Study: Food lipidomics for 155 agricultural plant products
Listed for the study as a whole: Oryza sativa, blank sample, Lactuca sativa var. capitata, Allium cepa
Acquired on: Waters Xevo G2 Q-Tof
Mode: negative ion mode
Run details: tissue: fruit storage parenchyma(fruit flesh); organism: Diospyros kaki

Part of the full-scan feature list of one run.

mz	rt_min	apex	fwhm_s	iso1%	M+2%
107.022	13.79	1.6e2	2	-	-
100.932	13.80	3.6e2	2	-	-
216.878	13.80	1.1e2	3	-	-
263.891	13.80	9.5e1	2	-	-
189.861	13.80	2.7e2	2	-	-
320.709	13.81	3.6e2	2	-	-
146.969	13.81	1.8e2	2	-	-
162.840	13.81	2.8e2	3	-	-
149.915	13.83	1.8e2	2	-	-
232.766	13.83	1.6e2	2	-	-
125.873	13.83	1.2e2	4	-	-
106.038	13.83	1.7e2	3	-	-
106.042	13.83	1.8e2	2	-	-
174.958	13.83	1.2e2	2	-	-
134.036	13.85	1.6e2	3	-	-
197.810	13.85	4.5e2	2	-	-
178.978	13.85	2.4e2	3	-	-
322.722	13.86	2.2e2	2	-	-
255.823	13.86	1.4e2	3	-	-
187.859	13.86	2.5e2	3	-	-
107.020	13.86	1.4e2	4	-	-
210.949	13.87	3.0e2	5	-	-
141.869	13.87	2.3e2	3	-	-
178.982	13.88	1.8e2	1	-	-
121.038	13.88	1.7e2	2	-	-
180.924	13.89	2.9e2	5	-	-
257.821	13.90	2.0e2	2	-	-
214.881	13.90	1.2e2	3	-	-
125.872	13.90	2.7e2	1	-	-
189.858	13.90	2.0e2	5	-	-
134.038	13.90	1.6e2	1	-	-
137.009	13.90	1.5e2	2	-	-
255.820	13.90	1.4e2	2	-	-
142.039	13.90	9.8e1	2	-	-
134.869	13.91	2.4e2	2	-	-
199.807	13.92	3.1e2	1	-	-
182.920	13.92	1.8e2	3	-	-
168.889	13.92	1.8e2	4	-	-
142.877	13.92	1.7e2	2	-	-
230.764	13.92	1.2e2	2	-	-
320.714	13.92	2.9e2	2	-	-
106.043	13.92	1.4e2	3	-	-
276.736	13.92	1.8e2	1	-	-
303.941	13.93	1.8e2	3	-	-
278.738	13.93	2.1e2	3	-	-
322.717	13.94	4.0e2	5	-	-
263.892	13.94	2.5e2	2	-	-
197.808	13.94	2.1e2	3	-	-
221.838	13.95	3.6e2	2	-	-
206.973	13.95	2.9e2	3	-	-
199.800	13.95	2.7e2	1	-	-
136.862	13.96	2.2e2	5	-	-
182.923	13.96	1.7e2	2	-	-
318.717	13.96	1.0e2	2	-	-
141.869	13.96	3.2e2	2	-	-
178.975	13.97	2.2e2	3	-	-
137.010	13.97	1.4e2	2	-	-
274.740	13.97	1.3e2	5	-	-
187.862	13.97	2.2e2	1	-	-
320.721	13.98	3.3e2	2	-	-
230.765	13.98	9.5e1	4	-	-
134.036	13.99	1.3e2	5	-	-
303.948	13.99	1.0e2	2	-	-
162.836	13.99	3.0e2	2	-	-
180.918	13.99	2.2e2	2	-	-
136.051	14.00	9.7e1	2	-	-
261.894	14.00	1.9e2	4	-	-
214.879	14.00	1.9e2	2	-	-
255.826	14.01	1.2e2	2	-	-
243.901	14.01	3.5e2	2	-	-
132.865	14.01	2.8e2	2	-	-
141.865	14.02	1.3e2	1	-	-
252.999	14.02	1.5e2	2	-	-
256.955	14.03	1.5e2	3	-	-
143.864	14.03	1.2e2	3	-	-
341.050	14.03	1.6e2	2	-	-
178.977	14.04	3.9e2	1	-	-
189.856	14.04	3.4e2	4	-	-
106.039	14.04	2.4e2	1	-	-
182.957	14.04	1.5e2	1	-	-
326.714	14.04	1.0e2	1	-	-
168.887	14.04	3.6e2	3	-	-
133.012	14.04	1.6e2	2	-	-
130.039	14.04	1.4e2	2	-	-
182.922	14.05	2.1e2	1	-	-
159.889	14.05	1.9e2	2	-	-
243.901	14.05	1.2e2	2	-	-
221.842	14.06	3.9e2	4	-	-
136.864	14.06	2.6e2	2	-	-
252.996	14.06	1.4e2	2	-	-
110.040	14.07	3.9e2	2	-	-
144.880	14.07	3.6e2	2	-	-
180.922	14.08	3.1e2	5	-	-
255.818	14.08	1.6e2	2	-	-
123.054	14.08	1.3e2	2	-	-
132.875	14.09	1.3e2	2	-	-
320.716	14.10	3.4e2	2	-	-
257.818	14.10	2.6e2	1	-	-
252.998	14.10	2.3e2	1	-	-
263.894	14.10	9.9e1	2	-	-
144.884	14.10	1.9e2	2	-	-
197.809	14.10	3.5e2	9	-	-
199.804	14.11	3.3e2	3	-	-
243.897	14.11	2.3e2	3	-	-
178.973	14.11	2.0e2	4	-	-
148.053	14.11	1.5e2	3	-	-
137.007	14.11	1.2e2	2	-	-
162.838	14.12	1.9e2	3	-	-
256.958	14.12	1.6e2	2	-	-
134.865	14.13	4.7e2	3	-	-
132.868	14.13	3.0e2	5	-	-
189.856	14.14	1.8e2	3	-	-
223.841	14.14	1.5e2	2	-	-
214.881	14.15	1.3e2	3	-	-
243.899	14.15	3.6e2	1	-	-
206.968	14.15	2.9e2	2	-	-
160.842	14.15	2.5e2	3	-	-
278.740	14.15	1.9e2	2	-	-
142.881	14.16	2.3e2	3	-	-
121.038	14.16	1.5e2	3	-	-
125.872	14.17	1.0e2	1	-	-
132.869	14.18	4.6e2	2	-	-
320.717	14.19	4.7e2	3	-	-
141.866	14.19	2.4e2	2	-	-
168.883	14.19	2.0e2	2	-	-
136.857	14.19	3.4e2	2	-	-
121.041	14.19	1.7e2	2	-	-
137.011	14.19	1.7e2	3	-	-
162.838	14.20	2.9e2	2	-	-
324.711	14.20	2.6e2	3	-	-
144.882	14.20	1.9e2	6	-	-
197.810	14.21	3.5e2	2	-	-
182.923	14.21	2.5e2	5	-	-
255.824	14.21	2.7e2	5	-	-
102.948	14.21	1.3e2	2	-	-
134.986	14.21	1.2e2	3	-	-
143.865	14.21	1.1e2	2	-	-
160.844	14.21	2.5e2	6	-	-
261.894	14.21	1.4e2	3	-	-
106.041	14.22	2.2e2	2	-	-
303.941	14.23	1.7e2	2	-	-
320.713	14.23	3.2e2	2	-	-
257.819	14.23	2.0e2	2	-	-
121.038	14.23	1.6e2	2	-	-
136.051	14.23	1.1e2	2	-	-
142.886	14.24	1.5e2	1	-	-
180.922	14.24	4.0e2	2	-	-
178.977	14.24	3.6e2	3	-	-
187.860	14.24	2.6e2	5	-	-
144.875	14.24	2.2e2	1	-	-
206.970	14.25	3.7e2	2	-	-
320.720	14.25	3.3e2	5	-	-
142.880	14.26	2.0e2	3	-	-
106.044	14.26	1.5e2	1	-	-
206.975	14.27	2.4e2	2	-	-
146.966	14.27	1.2e2	4	-	-
322.720	14.27	2.3e2	4	-	-
341.052	14.27	1.4e2	1	-	-
221.845	14.28	4.3e2	3	-	-
261.895	14.28	2.6e2	2	-	-
141.872	14.28	1.8e2	2	-	-
136.861	14.28	1.5e2	3	-	-
324.710	14.28	1.8e2	3	-	-
219.851	14.29	4.7e2	2	-	-
195.812	14.29	3.8e2	6	-	-
168.887	14.29	2.6e2	2	-	-
100.937	14.29	2.1e2	2	-	-
303.943	14.29	1.5e2	2	-	-
144.884	14.29	1.5e2	2	-	-
137.011	14.29	2.4e2	1	-	-
144.026	14.29	9.7e1	2	-	-
132.868	14.30	3.6e2	2	-	-
134.035	14.30	1.0e2	5	-	-
146.943	14.30	1.6e2	1	-	-
274.744	14.30	1.1e2	3	-	-
109.042	14.31	3.7e2	5	-	-
341.051	14.31	1.6e2	2	-	-
134.865	14.32	4.0e2	2	-	-
322.714	14.32	3.0e2	3	-	-
182.835	14.32	3.2e2	2	-	-
324.714	14.32	1.6e2	3	-	-
206.970	14.33	2.0e2	3	-	-
100.933	14.33	1.9e2	4	-	-
210.947	14.34	3.5e2	3	-	-
122.035	14.34	1.1e2	2	-	-
146.972	14.34	9.9e1	2	-	-
197.810	14.34	3.2e2	5	-	-
253.001	14.34	1.0e2	2	-	-
136.864	14.35	2.6e2	2	-	-
195.809	14.35	1.1e2	2	-	-
261.895	14.35	3.3e2	1	-	-
257.820	14.35	2.0e2	3	-	-
255.819	14.36	2.8e2	3	-	-
160.842	14.36	2.1e2	3	-	-
187.862	14.36	2.3e2	2	-	-
189.861	14.36	1.4e2	1	-	-
162.841	14.37	2.0e2	2	-	-
184.956	14.37	1.8e2	1	-	-
100.936	14.37	1.3e2	1	-	-
123.058	14.39	1.6e2	3	-	-
